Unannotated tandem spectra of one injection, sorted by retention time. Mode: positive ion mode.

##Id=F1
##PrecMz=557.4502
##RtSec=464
#m/z (Th),I(rel)
59.063,483
167.080,71
392.941,63
410.272,21
410.899,21
415.269,43
437.192,22
496.943,47
497.201,94
557.456,1000

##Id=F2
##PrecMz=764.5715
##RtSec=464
#m/z (Th),I(rel)
102.128,145
579.534,475
764.570,1000

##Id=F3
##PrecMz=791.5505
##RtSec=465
#m/z (Th),I(rel)
87.056,200
129.100,568
184.072,1000
185.071,52
230.251,46
685.439,443
695.160,53
789.052,113

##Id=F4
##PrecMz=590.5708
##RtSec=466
#m/z (Th),I(rel)
89.062,57
133.086,55
195.122,298
200.237,73
377.319,62
391.345,28
573.387,39
590.570,1000

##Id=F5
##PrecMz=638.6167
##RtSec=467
#m/z (Th),I(rel)
59.063,67
453.108,89
509.193,202
565.244,258
602.524,44
603.526,812
603.573,54
621.308,1000
621.344,79
621.532,218
638.615,863

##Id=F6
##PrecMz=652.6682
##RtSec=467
#m/z (Th),I(rel)
88.113,319
88.122,41
261.108,28
262.117,161
306.151,15
414.274,36
565.565,104
635.420,66
635.602,37
635.667,44
652.677,1000

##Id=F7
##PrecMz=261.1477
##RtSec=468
#m/z (Th),I(rel)
56.969,50
98.975,1000
99.982,225
116.987,203
140.001,238
140.008,83
141.001,127
141.043,53
158.995,542
159.030,70
160.001,100
164.951,43
177.007,93
178.009,74
201.020,314
201.086,63
220.055,49
244.143,52

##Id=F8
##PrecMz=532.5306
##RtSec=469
#m/z (Th),I(rel)
143.016,293
151.096,185
329.214,375
371.244,66
515.412,1000
532.529,335

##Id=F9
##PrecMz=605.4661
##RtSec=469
#m/z (Th),I(rel)
59.062,11
215.143,26
223.053,12
223.060,17
241.064,17
271.204,39
279.112,104
297.130,14
335.176,72
349.234,7
383.313,25
399.141,8
414.267,8
439.368,14
439.377,10
461.362,33
461.394,6
493.188,13
549.250,24
549.276,7
587.597,7
605.475,1000

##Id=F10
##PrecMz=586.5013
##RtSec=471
#m/z (Th),I(rel)
59.063,107
88.114,1000
133.088,61
137.125,49
199.183,60
283.283,53
313.275,471
327.284,57
341.309,117
355.290,80
397.296,105
413.270,43
413.284,143
415.261,108
425.314,44
425.339,109
425.361,370
425.402,58
551.485,364
551.509,781
569.430,433

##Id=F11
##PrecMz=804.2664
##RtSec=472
#m/z (Th),I(rel)
184.070,81
237.065,46
237.078,246
413.263,1000
413.284,102
414.274,854
414.310,91
489.067,133
755.206,206
787.105,210
804.276,694

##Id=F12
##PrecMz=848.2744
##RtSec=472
#m/z (Th),I(rel)
147.066,17
223.063,30
267.005,36
281.054,69
297.083,21
299.067,20
341.018,133
355.072,262
359.022,25
369.124,19
371.105,284
415.036,16
429.091,222
445.121,199
489.044,22
503.104,56
517.170,25
519.136,85
593.163,35
667.189,28
741.186,18
848.273,1000

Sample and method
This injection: run type: pooled QC; method: positive mode
Data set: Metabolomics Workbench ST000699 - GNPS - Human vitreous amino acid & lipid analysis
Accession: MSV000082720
